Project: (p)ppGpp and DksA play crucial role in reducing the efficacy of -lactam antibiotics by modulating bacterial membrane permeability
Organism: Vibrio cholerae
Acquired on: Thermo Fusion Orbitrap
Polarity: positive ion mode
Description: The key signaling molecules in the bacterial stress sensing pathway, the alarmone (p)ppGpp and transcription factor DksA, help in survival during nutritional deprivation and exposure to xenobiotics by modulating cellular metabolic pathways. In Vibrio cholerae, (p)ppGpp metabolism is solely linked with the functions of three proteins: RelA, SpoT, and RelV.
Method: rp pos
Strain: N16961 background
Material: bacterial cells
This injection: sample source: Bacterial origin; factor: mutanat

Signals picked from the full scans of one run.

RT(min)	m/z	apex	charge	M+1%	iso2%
5.80	509.2876	7.9e3	-	-	-
5.80	149.9611	5.6e3	-	-	-
5.80	515.7857	5.1e3	-	-	-
5.80	166.0863	3.4e3	-	-	-
5.83	483.7319	3.1e4	-	-	-
5.83	474.2560	3.1e4	1	24	-
5.83	263.1390	3.0e4	-	-	-
5.83	102.0915	2.6e4	-	-	-
5.83	302.2074	1.7e4	-	-	-
5.83	426.7105	8.2e3	-	-	-
5.83	72.0809	6.5e3	-	-	-
5.83	313.2141	6.1e3	-	-	-
5.83	195.1228	6.0e3	-	-	-
5.83	163.1482	5.8e3	-	-	-
5.83	236.2090	4.8e3	-	-	-
5.83	197.1153	3.2e3	-	-	-
5.86	371.7183	3.3e4	-	-	-
5.86	449.2243	2.3e4	-	-	-
5.86	609.8063	1.7e4	-	-	-
5.86	460.2404	1.1e4	-	-	-
5.86	358.1974	1.1e4	-	-	-
5.86	286.1762	1.0e4	-	-	-
5.86	256.2353	8.5e3	-	-	-
5.86	578.3039	7.1e3	-	-	-
5.86	161.0961	5.2e3	-	-	-
5.86	146.0812	4.7e3	-	-	-
5.89	185.0808	2.3e4	-	-	-
5.89	702.2732	2.2e4	-	-	-
5.89	567.3136	1.8e4	-	-	-
5.89	458.7351	1.6e4	-	-	-
5.89	328.7027	1.3e4	-	-	-
5.89	566.8144	1.2e4	1	52	-
5.89	253.2526	4.6e3	-	-	-
5.89	252.1887	3.8e3	-	-	-
5.92	161.0122	8.0e3	-	-	-
5.92	455.4073	6.8e3	-	-	-
5.92	149.1326	5.1e3	-	-	-
5.92	139.0503	4.1e3	-	-	-
5.92	206.0668	3.8e3	-	-	-
5.95	145.0496	4.4e3	-	-	-
5.98	289.2738	1.5e4	-	-	-
5.98	633.2915	9.6e3	-	-	-
5.98	255.1721	8.6e3	-	-	-
5.98	299.0618	5.8e3	-	-	-
5.98	213.1486	5.5e3	-	-	-
5.98	149.0962	5.3e3	-	-	-
5.98	255.2684	3.2e3	-	-	-
6.01	370.1358	3.9e4	-	-	-
6.01	344.1817	2.0e4	-	-	-
6.01	330.2024	1.3e4	-	-	-
6.01	284.2666	7.5e3	-	-	-
6.01	171.1016	6.2e3	-	-	-
6.01	237.1852	6.1e3	-	-	-
6.01	119.0857	5.1e3	-	-	-
6.04	207.0628	2.9e4	-	-	-
6.04	167.1067	1.5e4	-	-	-
6.04	374.2287	1.2e4	-	-	-
6.04	117.1023	7.0e3	-	-	-
6.04	129.0545	6.6e3	-	-	-
6.04	229.1799	6.2e3	-	-	-
6.04	227.2370	4.2e3	-	-	-
6.07	463.2400	3.5e4	-	-	-
6.07	185.0808	3.5e4	-	-	-
6.07	185.1536	1.9e4	-	-	-
6.07	243.1339	1.8e4	-	-	-
6.07	382.1610	7.4e3	-	-	-
6.07	352.1504	6.8e3	-	-	-
6.07	137.0296	4.0e3	-	-	-
6.07	81.0530	3.7e3	-	-	-
6.10	305.1571	4.5e4	-	-	-
6.10	516.2665	3.6e4	-	-	-
6.10	283.1752	3.5e4	-	-	-
6.10	261.1445	3.3e4	-	-	-
6.10	368.1793	2.9e4	-	-	-
6.10	138.0549	1.2e4	-	-	-
6.10	203.1795	7.3e3	-	-	-
6.10	163.1118	4.6e3	-	-	-
6.10	227.1754	4.1e3	-	-	-
6.10	185.0058	3.8e3	-	-	-
6.10	203.1278	3.7e3	-	-	-
6.13	396.1765	6.5e3	-	-	-
6.13	151.9746	4.6e3	-	-	-
6.13	243.2319	4.6e3	-	-	-
6.13	449.1215	4.2e3	-	-	-
6.13	387.0963	3.4e3	-	-	-
6.16	587.2732	3.5e4	-	-	-
6.16	519.1390	1.3e4	-	-	-
6.16	336.1919	9.8e3	-	-	-
6.16	109.0761	8.2e3	-	-	-
6.16	467.7718	6.5e3	-	-	-
6.16	72.0809	4.5e3	-	-	-
6.16	171.1744	4.5e3	-	-	-
6.16	143.9969	4.1e3	-	-	-
6.19	491.7459	2.3e4	-	-	-
6.19	177.1638	9.8e3	-	-	-
6.19	358.1974	8.3e3	-	-	-
6.19	594.1585	4.6e3	-	-	-
6.19	203.1642	4.5e3	-	-	-
6.19	187.0714	4.2e3	-	-	-
6.22	88.0758	3.4e4	-	-	-
6.22	302.1499	2.7e4	-	-	-
6.22	401.2191	1.8e4	3	45	-
6.22	294.1370	1.3e4	-	-	-
6.22	141.0910	1.3e4	-	-	-
6.22	313.2738	5.8e3	-	-	-
6.22	394.3471	5.5e3	-	-	-
6.22	116.1071	5.3e3	-	-	-
6.22	159.1380	4.8e3	-	-	-
6.22	181.0844	4.4e3	-	-	-
6.25	819.4093	3.0e4	-	-	-
6.25	320.1242	1.9e4	-	-	-
6.25	420.2287	1.2e4	-	-	-
6.25	139.1482	9.1e3	-	-	-
6.25	173.1173	8.6e3	-	-	-
6.25	285.2425	7.7e3	-	-	-
6.25	421.2790	7.5e3	-	-	-
6.25	435.2455	7.0e3	-	-	-
6.25	86.0602	6.3e3	-	-	-
6.25	195.1227	5.1e3	-	-	-
6.25	335.8807	5.0e3	-	-	-
6.25	195.1380	4.9e3	-	-	-
6.25	278.2327	4.2e3	-	-	-
6.25	332.2797	3.8e3	-	-	-
6.25	239.0890	3.7e3	-	-	-
6.25	280.0967	3.7e3	-	-	-
6.28	456.2818	2.6e4	-	-	-
6.28	366.2024	1.4e4	-	-	-
6.28	373.0379	1.2e4	-	-	-
6.28	595.8304	1.1e4	-	-	-
6.28	225.1851	5.7e3	-	-	-
6.28	226.1591	5.2e3	-	-	-
6.28	129.0545	5.0e3	-	-	-
6.31	350.7156	2.4e4	-	-	-
6.31	165.0910	1.6e4	-	-	-
6.31	138.0550	1.5e4	-	-	-
6.31	193.1201	6.1e3	-	-	-
6.31	108.0809	4.9e3	-	-	-
6.31	144.9809	4.1e3	-	-	-
6.34	338.6887	2.1e4	-	-	-
6.34	389.2396	1.7e4	-	-	-
6.34	159.0652	6.7e3	-	-	-
6.34	137.0579	5.4e3	-	-	-
6.34	197.1149	3.3e3	-	-	-
6.37	115.0755	2.8e4	-	-	-
6.37	221.1900	1.3e4	-	-	-
6.37	429.2709	1.0e4	-	-	-
6.37	426.5668	8.0e3	-	-	-
6.37	639.3462	6.9e3	-	-	-
6.37	375.0951	4.0e3	-	-	-
6.37	284.9285	3.9e3	-	-	-
6.37	265.2163	3.7e3	-	-	-
6.40	502.2873	3.7e4	-	-	-
6.40	120.9809	1.2e4	-	-	-
6.40	550.2000	1.2e4	-	-	-
6.40	243.1955	4.7e3	-	-	-
6.40	165.9255	3.9e3	-	-	-
6.40	129.0659	3.5e3	-	-	-
6.43	162.9914	3.4e4	-	-	-
6.43	175.1329	7.3e3	-	-	-
6.43	122.0894	4.5e3	-	-	-
6.43	313.1986	4.4e3	-	-	-
6.43	255.1956	4.0e3	-	-	-
6.45	450.2167	4.7e4	2	51	-
6.45	365.7085	4.0e4	2	28	-
6.45	143.1067	3.0e4	-	-	-
6.45	477.1464	2.9e4	-	-	-
6.45	316.2231	1.9e4	-	-	-
6.45	418.0512	1.7e4	-	-	-
6.45	834.0912	1.4e4	-	-	-
6.45	439.5625	1.2e4	-	-	-
6.45	508.2748	1.2e4	-	-	-
6.45	346.7027	1.1e4	-	-	-
6.45	72.0445	8.8e3	-	-	-
6.45	187.0965	4.8e3	-	-	-
6.45	117.1023	4.6e3	-	-	-
6.45	365.1057	4.4e3	-	-	-
6.45	137.0598	3.8e3	-	-	-
6.48	610.8189	2.4e4	-	-	-
6.48	365.2290	2.2e4	-	-	-
6.48	374.5489	1.0e4	-	-	-
6.48	137.0296	4.6e3	-	-	-
6.51	543.7933	1.3e4	-	-	-
6.51	710.3455	1.1e4	-	-	-
6.51	169.0860	9.6e3	-	-	-
6.51	523.7728	7.3e3	-	-	-
6.51	281.2476	4.6e3	-	-	-
6.51	730.2426	4.5e3	-	-	-
6.51	211.2057	3.9e3	-	-	-
6.51	195.0996	3.3e3	-	-	-
6.54	223.1693	6.9e3	-	-	-
6.54	378.7165	6.3e3	-	-	-
6.54	205.1224	4.9e3	-	-	-
6.54	164.1363	4.1e3	-	-	-
6.54	175.1114	3.3e3	-	-	-
6.57	360.2130	4.2e4	-	-	-
6.57	327.2014	3.9e4	-	-	-
6.57	237.0793	3.2e4	-	-	-
6.57	333.2027	2.1e4	-	-	-
6.57	521.7803	2.0e4	2	52	-
6.57	165.0910	1.4e4	-	-	-
